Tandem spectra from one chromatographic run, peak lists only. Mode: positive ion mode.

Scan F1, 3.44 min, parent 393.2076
149.023 | 11; 393.209 | 100

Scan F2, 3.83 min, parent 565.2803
409.081 | 4; 565.282 | 100

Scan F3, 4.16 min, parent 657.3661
657.365 | 100

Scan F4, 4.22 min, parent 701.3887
698.362 | 3; 701.393 | 100

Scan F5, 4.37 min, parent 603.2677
209.048 | 6; 227.059 | 37
228.063 | 5; 245.069 | 55
246.071 | 6; 263.080 | 30
264.083 | 6; 415.163 | 100
416.167 | 22; 417.164 | 4
433.175 | 4

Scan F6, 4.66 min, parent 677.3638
133.082 | 6; 166.090 | 7
349.184 | 8; 565.288 | 6
674.348 | 11; 674.852 | 8
675.344 | 13; 677.365 | 100

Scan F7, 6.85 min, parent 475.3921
183.172 | 7; 190.144 | 6
236.168 | 12; 240.232 | 100
241.234 | 22; 370.370 | 4
475.391 | 6

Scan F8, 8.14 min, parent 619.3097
499.361 | 9; 500.359 | 4
539.351 | 1; 617.356 | 2
619.309 | 100

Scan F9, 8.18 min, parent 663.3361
543.384 | 5; 544.390 | 2
561.392 | 1; 562.392 | 1
563.406 | 2; 583.377 | 1
661.383 | 1; 663.336 | 100

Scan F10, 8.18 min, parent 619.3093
499.361 | 10; 617.372 | 5
619.309 | 100

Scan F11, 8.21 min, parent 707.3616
587.409 | 4; 605.415 | 3
606.423 | 2; 607.432 | 7
608.433 | 2; 707.361 | 100

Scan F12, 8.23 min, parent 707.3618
587.418 | 4; 588.403 | 1
605.430 | 4; 606.432 | 4
607.428 | 3; 608.429 | 1
707.363 | 100

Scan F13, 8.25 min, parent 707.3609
587.409 | 4; 605.431 | 3
607.430 | 4; 707.363 | 100

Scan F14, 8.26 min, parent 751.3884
631.455 | 5; 650.449 | 3
651.457 | 6; 751.385 | 100

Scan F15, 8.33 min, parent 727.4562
727.458 | 100

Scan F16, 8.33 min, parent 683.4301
605.426 | 7; 683.433 | 100

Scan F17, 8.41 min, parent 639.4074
165.090 | 1; 639.407 | 100

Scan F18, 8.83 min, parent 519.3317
133.087 | 8; 144.075 | 14
162.990 | 10; 166.093 | 5
177.110 | 11; 181.000 | 6
233.068 | 6; 331.163 | 4
333.190 | 6; 359.214 | 4
375.223 | 5; 377.207 | 8
516.328 | 4; 517.372 | 33
519.332 | 100

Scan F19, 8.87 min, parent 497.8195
133.083 | 10; 144.074 | 8
333.186 | 9; 427.209 | 19
497.821 | 100

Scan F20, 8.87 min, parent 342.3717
298.345 | 3; 342.372 | 100

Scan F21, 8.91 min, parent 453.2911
177.116 | 9; 333.191 | 13
453.290 | 100

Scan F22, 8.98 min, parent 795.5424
133.087 | 5; 283.263 | 17
795.544 | 100

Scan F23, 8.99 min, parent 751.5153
283.261 | 2; 751.515 | 100

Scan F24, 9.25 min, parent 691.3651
571.416 | 3; 572.419 | 3
691.367 | 100

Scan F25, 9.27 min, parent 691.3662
571.420 | 2; 572.421 | 2
691.368 | 100

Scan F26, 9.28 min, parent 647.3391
527.391 | 8; 647.341 | 100

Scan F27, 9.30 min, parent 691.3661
691.366 | 100; 691.481 | 5

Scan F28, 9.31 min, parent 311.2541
311.248 | 100

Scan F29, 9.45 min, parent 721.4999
283.260 | 10; 721.506 | 100

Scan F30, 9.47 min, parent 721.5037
283.263 | 4; 721.504 | 100

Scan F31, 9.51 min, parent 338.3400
109.099 | 5; 110.095 | 5
152.109 | 8; 194.078 | 6
195.089 | 8; 224.127 | 100
225.130 | 29; 226.133 | 5
336.251 | 44

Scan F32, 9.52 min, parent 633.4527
283.262 | 2; 633.454 | 100

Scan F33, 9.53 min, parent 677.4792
677.479 | 100

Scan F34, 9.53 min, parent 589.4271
589.425 | 100; 589.860 | 5

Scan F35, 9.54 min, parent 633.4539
283.261 | 1; 633.454 | 100

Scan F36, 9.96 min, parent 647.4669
177.112 | 1; 647.468 | 100

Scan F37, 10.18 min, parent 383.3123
214.254 | 1; 383.312 | 100

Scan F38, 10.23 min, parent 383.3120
382.437 | 12; 383.311 | 100
383.445 | 7

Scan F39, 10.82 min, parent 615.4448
612.544 | 6; 615.442 | 100

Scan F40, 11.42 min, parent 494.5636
270.310 | 7; 494.565 | 100

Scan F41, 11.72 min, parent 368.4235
199.967 | 5; 284.296 | 13
368.422 | 100

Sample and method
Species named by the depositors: Homo sapiens
MS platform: maXis
Preparation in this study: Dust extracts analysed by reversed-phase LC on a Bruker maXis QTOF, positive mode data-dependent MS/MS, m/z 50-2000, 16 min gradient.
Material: child mattress dust
Health: asthma
Study: Mattress Dust
